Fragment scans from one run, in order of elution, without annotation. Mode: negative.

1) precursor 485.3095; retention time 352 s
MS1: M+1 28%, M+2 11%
m/z (Th): 485.3091 483.7966 469.2426 441.3120 258.1860 258.1702 243.1423 241.1307 187.1059 186.1231 173.0847 167.0780 145.0715 130.0904
Height: 999 61 183 61 61 40 40 61 40 368 40 40 40 101

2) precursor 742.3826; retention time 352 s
m/z (Th): 742.3721 724.3661 611.2626 486.3218 485.3060 469.2335 441.3001 363.0927 271.2065 259.0876 258.1792 186.1346 186.1173 130.0856
Height: 999 25 25 25 96 25 12 12 12 25 12 12 25 12

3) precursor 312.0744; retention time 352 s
m/z (Th): 164.0641 147.0483 128.0345 118.0503 74.0232
Height: 55 55 55 999 379

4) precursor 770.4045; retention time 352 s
m/z (Th): 770.4081 767.9842 740.3486 740.3219 726.3837 726.3610 726.3307 696.3587 507.2164 286.1331 259.0855 256.1334 184.0681 181.0930
Height: 999 65 65 97 129 129 32 32 32 32 32 65 32 32

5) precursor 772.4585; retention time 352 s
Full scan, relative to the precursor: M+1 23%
m/z (Th): 772.4493 770.4238 770.3730 754.4003 728.3884 727.3762 726.3723 712.3229 711.1234 711.0896 698.3476 435.1205 259.0787 61.9897
Height: 999 275 110 55 55 55 55 55 55 55 55 55 55 55

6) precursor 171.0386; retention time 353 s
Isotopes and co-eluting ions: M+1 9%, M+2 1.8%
m/z (Th): 74.0232
Height: 999

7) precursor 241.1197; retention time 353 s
m/z (Th): 141.1016 120.9658 119.0570 115.0167 101.0684 101.0204 96.9732 89.0249 88.0439 78.9566 73.0268 59.0106 41.9980
Height: 73 146 146 73 73 73 220 146 220 999 73 73 73

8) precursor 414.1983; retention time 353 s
m/z (Th): 414.1985 384.1840 370.2797 256.1401 256.1199 172.0677 171.1455 170.0902 162.0777 159.0775 144.0647 118.0488 116.0679 88.0413
Height: 423 254 423 254 254 169 169 169 338 169 254 254 999 423

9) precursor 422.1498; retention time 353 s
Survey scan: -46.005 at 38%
m/z (Th): 414.2843 334.1377 303.0887 281.1069 263.0974 259.0901 214.0826 118.0549 116.0694 74.0256
Height: 56 56 56 999 112 56 56 201 56 112

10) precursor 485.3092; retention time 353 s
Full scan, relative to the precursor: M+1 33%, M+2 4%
m/z (Th): 485.3094 455.2169 441.3388 427.2165 315.2139 281.1069 271.2137 258.1839 243.1424 186.1194 167.0835 130.0873 118.0503 74.0208
Height: 999 58 38 38 38 77 58 58 38 323 38 96 77 19

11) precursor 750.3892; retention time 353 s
m/z (Th): 750.3880 727.3990 727.3497 726.4594 726.3875 708.3644 485.3094 485.2970 469.2307
Height: 999 98 43 28 547 29 29 29 29

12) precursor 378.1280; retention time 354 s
m/z (Th): 376.0503 281.1139 263.1064 259.0606 235.1053 150.0366 130.0840 124.0356 123.0081 118.0549 110.9809 78.9503
Height: 123 999 246 123 123 246 123 123 123 246 246 123

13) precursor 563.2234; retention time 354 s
m/z (Th): 563.2172 561.5377 519.2424 448.1988 414.2641 281.1162 260.0974 259.0967 244.0942 144.1102 130.0856 128.0344 118.0518 74.0231
Height: 775 171 171 428 171 257 171 999 171 86 86 86 171 86

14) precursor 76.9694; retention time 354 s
m/z (Th): 59.9675
Height: 999

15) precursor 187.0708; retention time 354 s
m/z (Th): 74.0231
Height: 999

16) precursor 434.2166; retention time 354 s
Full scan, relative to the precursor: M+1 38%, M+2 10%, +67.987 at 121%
m/z (Th): 417.1778 348.2065 260.1314 217.1154 195.0869 187.1252 173.1310 171.0407 167.0435 163.0846 118.0549 118.0457 116.0694 89.0275
Height: 508 338 169 999 677 169 338 169 169 169 338 338 169 169

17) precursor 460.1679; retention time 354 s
m/z (Th): 341.1085 179.0527 118.0488 89.0236 74.0268
Height: 121 34 999 34 147

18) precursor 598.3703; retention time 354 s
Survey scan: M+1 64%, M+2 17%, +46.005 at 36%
m/z (Th): 581.3278 568.3375 509.2214 491.2209 467.2512 270.1478 270.1317 145.0580 116.0739
Height: 333 333 333 333 333 999 666 333 333

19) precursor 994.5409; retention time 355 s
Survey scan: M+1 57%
m/z (Th): 994.5304 964.5301 932.9752 600.3687 600.2964 598.3528 556.3355 556.3223 259.0786 118.0488
Height: 999 41 20 41 61 20 20 41 20 20

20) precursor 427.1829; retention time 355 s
m/z (Th): 427.1788 397.1731 379.1549 367.1580 323.1642 282.1020 211.1037 185.0570 165.0699 145.0564 128.0329 118.0488 114.0588 88.0426
Height: 427 999 284 427 569 284 284 284 284 142 142 142 284 284

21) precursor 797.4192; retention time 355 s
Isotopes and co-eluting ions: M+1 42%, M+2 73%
m/z (Th): 797.4191 767.2951 753.9565 708.3607 654.0394 584.3098 584.2996 584.2690 555.2823 554.3059 548.2454 504.2146 281.1069 74.0220
Height: 999 21 21 21 21 21 63 21 42 21 21 42 21 21

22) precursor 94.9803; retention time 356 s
m/z (Th): 76.9715 75.9677 59.9708
Height: 999 50 87

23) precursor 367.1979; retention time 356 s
m/z (Th): 273.1122 173.0996 118.0488 114.0573 74.0208
Height: 333 333 333 999 333

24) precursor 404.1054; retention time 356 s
m/z (Th): 367.3518 301.1617 217.1176 173.1310 153.0672 141.0599 118.0580 118.0488 78.9591 61.9864 59.0116
Height: 113 227 113 113 113 113 227 227 113 999 113

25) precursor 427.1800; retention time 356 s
m/z (Th): 397.1675 367.1660 323.1718 252.0971 211.1139 183.0668 156.0316 153.0603 128.0297 118.0519 116.0331 114.0573 98.0235 61.9831
Height: 821 400 999 666 666 133 133 133 133 133 133 266 133 133

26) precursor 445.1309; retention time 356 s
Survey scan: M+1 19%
m/z (Th): 427.1875 397.1703 366.1651 323.1743 303.0545 275.0173 237.0398 203.1045 118.0458 74.0232 61.9897
Height: 60 60 119 60 60 60 60 60 119 60 999

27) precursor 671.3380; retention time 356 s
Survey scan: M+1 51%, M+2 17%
m/z (Th): 653.3029 628.3198 628.2986 627.3022 583.2913 467.0570 447.2089 445.0779 327.1828 327.1574 227.0954 196.0754 130.0857 118.0519
Height: 109 109 326 541 109 217 326 109 109 326 109 217 999 109

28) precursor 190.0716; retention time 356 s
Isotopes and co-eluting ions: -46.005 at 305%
m/z (Th): 74.0257
Height: 999

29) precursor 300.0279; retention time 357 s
m/z (Th): 263.9781 215.1099 173.0886 118.0474 100.0006 98.0111 96.9705 93.0346 78.9617 78.9542 78.9192 74.0269 61.9864 41.9989
Height: 400 400 400 999 200 200 200 200 200 400 200 799 400 400

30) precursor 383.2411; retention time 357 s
m/z (Th): 383.2375 366.2192 323.0836 242.0746 232.0111 183.1449 176.0125 131.0813 130.0954 130.0842 118.0458 78.9567 74.0257
Height: 333 333 333 999 333 333 333 333 333 333 333 333 333

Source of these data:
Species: Homo sapiens
MS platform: ABI Sciex 6600 TripleTOF
Strain: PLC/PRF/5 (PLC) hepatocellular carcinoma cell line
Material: Cultured cells
Genotype: wild type
This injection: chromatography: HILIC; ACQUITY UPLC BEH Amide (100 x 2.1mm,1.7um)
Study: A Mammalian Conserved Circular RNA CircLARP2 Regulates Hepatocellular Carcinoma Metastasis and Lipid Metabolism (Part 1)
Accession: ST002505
